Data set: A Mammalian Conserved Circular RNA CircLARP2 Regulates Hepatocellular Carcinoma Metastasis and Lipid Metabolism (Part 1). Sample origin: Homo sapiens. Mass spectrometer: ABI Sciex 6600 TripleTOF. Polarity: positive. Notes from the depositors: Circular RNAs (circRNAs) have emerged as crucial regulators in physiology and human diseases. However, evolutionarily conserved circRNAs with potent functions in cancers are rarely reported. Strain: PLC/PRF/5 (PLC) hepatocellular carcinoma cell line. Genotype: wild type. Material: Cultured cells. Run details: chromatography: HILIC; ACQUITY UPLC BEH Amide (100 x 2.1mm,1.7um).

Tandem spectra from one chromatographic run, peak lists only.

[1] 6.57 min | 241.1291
98.976 | 999
124.091 | 999
110.067 | 666
59.062 | 333
98.984 | 333
109.076 | 333
160.081 | 333
178.097 | 333

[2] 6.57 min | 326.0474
131.048 | 999
148.004 | 999
177.030 | 999
92.011 | 500
130.038 | 500

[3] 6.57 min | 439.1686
177.032 | 999

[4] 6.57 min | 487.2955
332.103 | 999
416.247 | 999
425.054 | 999

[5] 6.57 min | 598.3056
598.309 | 999
421.109 | 666

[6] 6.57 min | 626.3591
626.354 | 999
582.344 | 159
409.978 | 79
582.313 | 79

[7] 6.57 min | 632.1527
298.055 | 999
223.013 | 666
473.103 | 666
473.125 | 666
104.109 | 333
223.026 | 333
245.083 | 333
280.083 | 333
298.067 | 333
335.111 | 333

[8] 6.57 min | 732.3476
577.117 | 999

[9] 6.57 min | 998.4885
998.476 | 999
998.956 | 102
998.916 | 68
998.383 | 67
997.983 | 34
998.108 | 34
998.232 | 34
998.720 | 34
998.756 | 34
998.796 | 34

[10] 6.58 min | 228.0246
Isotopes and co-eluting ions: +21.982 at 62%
124.077 | 999

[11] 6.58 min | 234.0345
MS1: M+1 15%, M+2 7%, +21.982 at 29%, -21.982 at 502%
110.073 | 999
72.080 | 666
104.987 | 666
123.055 | 666
45.045 | 333
56.048 | 333
83.036 | 333
83.049 | 333
85.042 | 333
111.040 | 333

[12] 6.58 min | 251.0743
102.017 | 999
118.013 | 666
164.013 | 666
205.047 | 666
59.052 | 333
67.050 | 333
125.068 | 333
130.053 | 333
152.061 | 333
205.056 | 333

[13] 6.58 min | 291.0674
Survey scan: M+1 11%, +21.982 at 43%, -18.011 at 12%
187.064 | 999
84.041 | 333
116.068 | 333
130.043 | 333
169.043 | 333
187.049 | 333
273.049 | 333

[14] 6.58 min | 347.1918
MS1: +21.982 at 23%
129.101 | 999
130.085 | 999
192.083 | 999
84.075 | 500
84.084 | 500
147.103 | 500
286.143 | 500

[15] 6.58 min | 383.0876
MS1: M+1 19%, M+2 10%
323.142 | 999
40.962 | 599
323.152 | 599
161.987 | 400
179.093 | 400
227.063 | 400
227.082 | 400
305.120 | 400
324.105 | 400
365.161 | 400

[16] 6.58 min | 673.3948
405.149 | 999
442.257 | 999
460.275 | 999
570.274 | 999
603.327 | 999
642.319 | 999
671.334 | 999

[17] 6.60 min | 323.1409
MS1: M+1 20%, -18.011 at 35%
126.057 | 999
138.055 | 999
84.044 | 500
102.057 | 500
126.044 | 500
137.077 | 500
138.060 | 500
168.012 | 500
210.080 | 500
278.090 | 500

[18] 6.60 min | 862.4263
862.435 | 999
552.297 | 51
552.317 | 51
843.985 | 51

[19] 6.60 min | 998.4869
998.490 | 999
862.402 | 32

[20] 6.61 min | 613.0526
289.020 | 999
307.030 | 999
501.024 | 999
227.069 | 666
483.008 | 666
113.034 | 333
200.040 | 333
227.061 | 333
307.008 | 333
307.049 | 333

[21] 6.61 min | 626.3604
626.358 | 999
582.357 | 117
409.963 | 59
449.047 | 59
471.006 | 59
582.320 | 59
608.384 | 59

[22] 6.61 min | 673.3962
673.393 | 999
603.310 | 93
635.220 | 93
642.373 | 93

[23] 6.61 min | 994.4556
994.466 | 999
673.393 | 96
985.438 | 96

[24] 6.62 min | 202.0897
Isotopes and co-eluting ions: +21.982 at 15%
94.763 | 999

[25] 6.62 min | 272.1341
168.005 | 999
150.976 | 500
153.075 | 500
165.988 | 500
195.076 | 500
70.061 | 250
125.066 | 250
138.969 | 250
140.988 | 250
153.059 | 250

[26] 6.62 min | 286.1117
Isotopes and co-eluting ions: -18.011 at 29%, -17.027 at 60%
81.033 | 999
103.039 | 999
70.066 | 666
125.021 | 666
137.087 | 666
154.112 | 666
215.048 | 666
45.034 | 333
55.015 | 333
83.046 | 333

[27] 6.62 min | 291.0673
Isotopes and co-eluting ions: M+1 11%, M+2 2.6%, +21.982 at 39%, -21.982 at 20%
84.039 | 999
116.065 | 999
169.039 | 999
169.058 | 999
187.051 | 999

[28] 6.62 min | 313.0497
132.986 | 999
148.090 | 999

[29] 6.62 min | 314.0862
70.059 | 999
72.081 | 999
173.090 | 999

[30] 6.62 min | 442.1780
239.095 | 999
442.174 | 799
345.119 | 599
195.072 | 400
221.087 | 400
226.058 | 400
321.011 | 200

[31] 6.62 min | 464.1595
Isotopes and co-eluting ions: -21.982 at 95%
464.166 | 999
261.088 | 60

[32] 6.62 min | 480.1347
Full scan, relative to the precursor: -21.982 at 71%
480.134 | 999
155.112 | 133
304.178 | 66
321.207 | 66
365.137 | 66
365.166 | 66
385.239 | 66
409.176 | 66
409.198 | 66
419.225 | 66

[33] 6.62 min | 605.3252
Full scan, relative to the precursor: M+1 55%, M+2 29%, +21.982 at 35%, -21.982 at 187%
379.252 | 999
603.424 | 999

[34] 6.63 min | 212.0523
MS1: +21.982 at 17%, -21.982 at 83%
70.070 | 999

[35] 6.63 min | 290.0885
86.057 | 999
70.063 | 500
84.079 | 500
158.084 | 500

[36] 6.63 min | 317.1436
70.060 | 999
130.091 | 999
112.087 | 500
189.047 | 500
235.053 | 500

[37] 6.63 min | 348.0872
136.059 | 999
130.107 | 500

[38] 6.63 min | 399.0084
250.098 | 999
136.061 | 499
97.026 | 322
102.050 | 94
229.975 | 71
298.091 | 71
56.046 | 47

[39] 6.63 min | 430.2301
129.110 | 999
129.096 | 500
186.118 | 500
273.168 | 500
371.030 | 500

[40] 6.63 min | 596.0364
405.013 | 999
443.014 | 333
448.979 | 333
449.012 | 333

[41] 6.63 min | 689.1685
355.070 | 999
530.130 | 999
355.099 | 749
530.153 | 749
380.084 | 500
455.098 | 500
530.107 | 500
689.171 | 500
160.038 | 250
176.072 | 250

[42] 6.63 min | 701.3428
72.077 | 999
701.335 | 999
501.250 | 500
567.760 | 500
692.299 | 500

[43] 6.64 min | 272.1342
168.012 | 999
83.059 | 666
153.066 | 666
165.989 | 666
195.094 | 666
110.055 | 333
125.068 | 333
140.993 | 333
150.973 | 333
178.983 | 333

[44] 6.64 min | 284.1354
110.072 | 999
86.101 | 406
70.069 | 271
100.017 | 271
76.024 | 135
93.042 | 135
101.045 | 135
118.032 | 135
141.101 | 135
163.021 | 135

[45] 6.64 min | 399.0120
250.098 | 999
136.061 | 535
97.027 | 450
102.054 | 301
298.098 | 87
271.095 | 65
56.050 | 43
74.025 | 43
74.057 | 43
145.031 | 43

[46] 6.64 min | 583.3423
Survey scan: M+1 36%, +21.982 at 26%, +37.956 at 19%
357.253 | 999
423.222 | 275
161.130 | 165
169.131 | 165
227.101 | 165
161.119 | 110
197.127 | 110
324.140 | 110
324.161 | 110
395.221 | 110

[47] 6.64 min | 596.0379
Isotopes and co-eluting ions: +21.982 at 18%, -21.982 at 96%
405.016 | 999
214.007 | 500
314.954 | 500
370.048 | 500
405.030 | 500
427.003 | 500
448.967 | 500
449.006 | 500
449.998 | 500
450.039 | 500

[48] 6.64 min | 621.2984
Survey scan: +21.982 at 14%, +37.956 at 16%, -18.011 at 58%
621.297 | 999
596.038 | 201

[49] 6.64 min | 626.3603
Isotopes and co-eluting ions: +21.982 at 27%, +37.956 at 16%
626.365 | 999
582.344 | 111
216.006 | 37
355.208 | 37
428.238 | 37
428.259 | 37
582.364 | 37
608.339 | 37
609.334 | 37

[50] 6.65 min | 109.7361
56.051 | 999
83.063 | 679
93.045 | 517
66.036 | 279
81.043 | 261
82.054 | 153
54.037 | 97
69.045 | 67
42.036 | 40

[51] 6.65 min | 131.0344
85.048 | 999
56.051 | 599
57.048 | 400
42.043 | 200
81.042 | 200
83.055 | 200
84.037 | 200
85.037 | 200

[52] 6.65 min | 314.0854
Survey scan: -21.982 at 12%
70.063 | 999
110.066 | 500
212.101 | 500

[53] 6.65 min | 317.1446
70.069 | 999
170.046 | 999
189.057 | 999
98.977 | 500
130.085 | 500
143.110 | 500
152.033 | 500
170.031 | 500
189.036 | 500
203.158 | 500

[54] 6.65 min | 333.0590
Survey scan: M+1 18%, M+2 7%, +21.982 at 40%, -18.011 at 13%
186.013 | 999
167.994 | 292
178.065 | 292
121.989 | 195
140.000 | 195
84.080 | 97
129.099 | 97
130.081 | 97
167.981 | 97
211.991 | 97

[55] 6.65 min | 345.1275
142.054 | 999
196.073 | 999
226.075 | 999
84.055 | 500
138.050 | 500
164.928 | 500
170.031 | 500
213.089 | 500
224.085 | 500
225.106 | 500

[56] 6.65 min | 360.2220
186.128 | 999
85.030 | 749
116.067 | 749
72.083 | 500
129.102 | 500
169.025 | 500
84.086 | 250
116.046 | 250
127.033 | 250
127.086 | 250

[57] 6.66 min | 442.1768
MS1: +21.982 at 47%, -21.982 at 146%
442.171 | 999
345.113 | 947
239.099 | 677
345.129 | 677
321.028 | 508
239.114 | 338
244.094 | 338
141.098 | 169
195.065 | 169
221.093 | 169

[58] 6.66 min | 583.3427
583.351 | 999
357.248 | 250
395.232 | 87
423.211 | 87
227.105 | 65
161.128 | 44
324.163 | 44
547.331 | 44
70.062 | 22
129.098 | 22

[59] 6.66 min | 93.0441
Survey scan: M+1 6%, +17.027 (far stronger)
66.035 | 999
93.046 | 677

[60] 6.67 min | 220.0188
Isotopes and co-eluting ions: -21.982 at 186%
83.058 | 999
110.067 | 890
82.054 | 493
93.045 | 409
56.051 | 327
81.043 | 245
62.981 | 164
68.055 | 164
66.032 | 82
95.058 | 82

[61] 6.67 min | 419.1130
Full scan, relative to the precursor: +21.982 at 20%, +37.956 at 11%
122.075 | 999
126.039 | 266
298.038 | 219
298.057 | 191
233.007 | 65
362.063 | 65
419.119 | 65
144.042 | 44
126.052 | 43

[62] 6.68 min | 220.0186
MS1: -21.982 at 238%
104.989 | 999
62.980 | 666
62.983 | 666
157.064 | 333
205.156 | 333

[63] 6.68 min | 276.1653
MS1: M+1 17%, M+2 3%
60.054 | 999
70.063 | 999
74.064 | 999
84.082 | 666
86.030 | 666
130.097 | 666
158.091 | 666
175.107 | 666
116.066 | 333
144.078 | 333

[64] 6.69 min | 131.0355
85.048 | 999
57.056 | 599
84.053 | 400
41.042 | 200
42.045 | 200
56.047 | 200
56.053 | 200
84.042 | 200

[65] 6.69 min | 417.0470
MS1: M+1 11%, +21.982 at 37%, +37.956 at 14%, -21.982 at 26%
242.005 | 999
46.070 | 96
70.061 | 64
104.003 | 64
116.068 | 64
158.100 | 64
175.115 | 64
203.140 | 64
220.029 | 64
223.992 | 64

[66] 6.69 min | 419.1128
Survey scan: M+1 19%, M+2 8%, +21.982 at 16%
122.070 | 999
298.055 | 263
126.035 | 259
298.038 | 128
81.043 | 51
144.041 | 51
242.002 | 51
419.113 | 51

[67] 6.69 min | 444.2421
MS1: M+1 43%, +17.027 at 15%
129.099 | 999
200.131 | 749
70.063 | 500
171.108 | 500
444.239 | 500
72.076 | 250
183.077 | 250
199.107 | 250
200.145 | 250
216.134 | 250

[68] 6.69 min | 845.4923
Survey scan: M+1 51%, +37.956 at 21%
845.500 | 999
842.867 | 46
842.900 | 46

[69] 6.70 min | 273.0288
40.961 | 999
152.068 | 999
86.095 | 500
134.052 | 500
152.075 | 500

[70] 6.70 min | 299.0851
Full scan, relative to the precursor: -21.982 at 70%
170.046 | 999
128.025 | 333
152.028 | 333
199.980 | 333
240.115 | 333

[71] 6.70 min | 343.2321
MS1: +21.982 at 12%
84.083 | 999
263.135 | 599
70.062 | 400
129.102 | 400
215.129 | 400
215.147 | 400
133.083 | 200
150.095 | 200
209.126 | 200
211.073 | 200

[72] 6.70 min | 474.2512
299.029 | 999
129.099 | 326
230.161 | 217
323.175 | 217
474.250 | 217
162.007 | 109
212.138 | 109
229.128 | 109
230.133 | 109
242.002 | 109

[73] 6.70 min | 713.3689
510.286 | 999
510.321 | 482
395.226 | 364
411.211 | 242
411.231 | 242
492.271 | 242
197.115 | 121
395.246 | 121
492.287 | 121
655.374 | 121

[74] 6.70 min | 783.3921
783.385 | 999
269.095 | 102
269.109 | 102
549.293 | 51
628.220 | 51
765.362 | 51
780.979 | 51

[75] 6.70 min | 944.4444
944.448 | 999
783.385 | 206
784.030 | 103

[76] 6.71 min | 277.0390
60.042 | 999
130.045 | 978
84.048 | 688
102.057 | 661
187.041 | 380
148.052 | 253
148.062 | 253
162.004 | 253
62.976 | 127
72.082 | 127

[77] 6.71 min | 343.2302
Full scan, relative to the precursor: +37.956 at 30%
215.141 | 999
70.066 | 749
84.079 | 749
211.120 | 749
226.157 | 500
56.048 | 250
84.090 | 250
110.053 | 250
140.077 | 250
150.097 | 250

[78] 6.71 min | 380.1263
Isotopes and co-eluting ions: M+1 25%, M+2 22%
148.057 | 999
130.049 | 641
84.047 | 428
134.044 | 257
102.056 | 176
88.037 | 45
100.040 | 45
116.030 | 45

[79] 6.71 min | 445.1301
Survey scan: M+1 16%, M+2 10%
70.065 | 999
325.100 | 999
374.092 | 999
73.042 | 500
127.087 | 500
129.093 | 500
130.096 | 500
184.073 | 500
229.119 | 500
259.057 | 500

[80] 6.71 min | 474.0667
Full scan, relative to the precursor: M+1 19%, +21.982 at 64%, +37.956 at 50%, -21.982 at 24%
299.016 | 999
129.099 | 433
230.144 | 216
230.167 | 216
323.183 | 216
70.058 | 108
72.075 | 108
84.079 | 108
129.114 | 108
148.050 | 108

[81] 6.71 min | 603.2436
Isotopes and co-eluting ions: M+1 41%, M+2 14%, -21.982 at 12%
603.237 | 999
70.065 | 42
457.181 | 42
104.051 | 21
155.077 | 21
299.014 | 21
326.142 | 21
409.224 | 21
457.202 | 21
504.159 | 21

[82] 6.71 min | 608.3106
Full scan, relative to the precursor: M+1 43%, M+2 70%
591.304 | 999
195.088 | 666
433.050 | 666
460.999 | 666
461.017 | 666
590.306 | 666
591.321 | 666
603.241 | 666
280.090 | 333
405.198 | 333

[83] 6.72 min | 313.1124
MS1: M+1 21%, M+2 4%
110.069 | 999
152.085 | 289
180.072 | 78

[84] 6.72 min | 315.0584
70.056 | 999
110.066 | 999

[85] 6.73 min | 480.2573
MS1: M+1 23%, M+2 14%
480.264 | 999
233.132 | 430
365.161 | 430
250.159 | 286
304.205 | 286
317.216 | 286
321.155 | 286
321.230 | 286
321.246 | 286
402.264 | 286

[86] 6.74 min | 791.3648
425.078 | 999
439.084 | 999
786.196 | 999
788.878 | 999

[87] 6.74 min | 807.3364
807.329 | 999
409.117 | 81
702.338 | 81
702.364 | 81
795.284 | 81
804.808 | 81

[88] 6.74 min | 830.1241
830.127 | 999
483.062 | 873
483.092 | 276
435.182 | 210
761.674 | 140
207.087 | 70
435.156 | 70
461.044 | 70
761.325 | 70

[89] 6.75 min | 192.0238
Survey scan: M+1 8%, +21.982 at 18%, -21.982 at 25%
100.023 | 999
58.994 | 666
62.980 | 333
73.006 | 333
113.007 | 333

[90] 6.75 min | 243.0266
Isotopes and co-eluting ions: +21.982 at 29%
98.979 | 999
151.101 | 799
179.098 | 599
197.099 | 599
81.030 | 400
81.038 | 400
110.069 | 400
122.073 | 400
53.040 | 200
56.051 | 200

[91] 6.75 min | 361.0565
214.009 | 999
70.062 | 91
116.068 | 91
134.056 | 91
170.002 | 91
173.085 | 91
215.112 | 91
60.047 | 45
71.068 | 45
72.082 | 45

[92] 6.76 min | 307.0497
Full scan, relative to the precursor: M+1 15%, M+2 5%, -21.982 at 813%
162.013 | 999
187.041 | 999
59.057 | 500
62.984 | 500
86.094 | 500
87.977 | 500
134.020 | 500
143.999 | 500
161.025 | 500
178.011 | 500

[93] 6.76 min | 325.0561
84.042 | 999
97.027 | 999
138.045 | 999
156.076 | 999
178.020 | 999
251.106 | 999

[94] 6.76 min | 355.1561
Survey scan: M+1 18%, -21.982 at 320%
227.063 | 999
136.058 | 654
250.092 | 489
97.034 | 391
207.988 | 391
58.064 | 293
200.040 | 293
151.082 | 196
181.093 | 196
61.011 | 98

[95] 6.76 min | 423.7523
70.071 | 999
84.077 | 500
129.096 | 500
130.080 | 500
228.102 | 500
305.183 | 500
418.222 | 500

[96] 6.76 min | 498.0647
383.027 | 999
286.169 | 500
307.045 | 500
329.039 | 500

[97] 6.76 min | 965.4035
965.417 | 999
965.391 | 884
843.385 | 91

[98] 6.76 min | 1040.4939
967.050 | 999
1022.463 | 999

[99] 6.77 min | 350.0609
116.059 | 999
235.112 | 999

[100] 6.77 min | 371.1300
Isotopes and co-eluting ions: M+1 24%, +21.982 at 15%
111.048 | 999
136.063 | 999
171.999 | 999
70.067 | 666
255.133 | 666
72.083 | 333
73.043 | 333
97.029 | 333
129.053 | 333
158.080 | 333
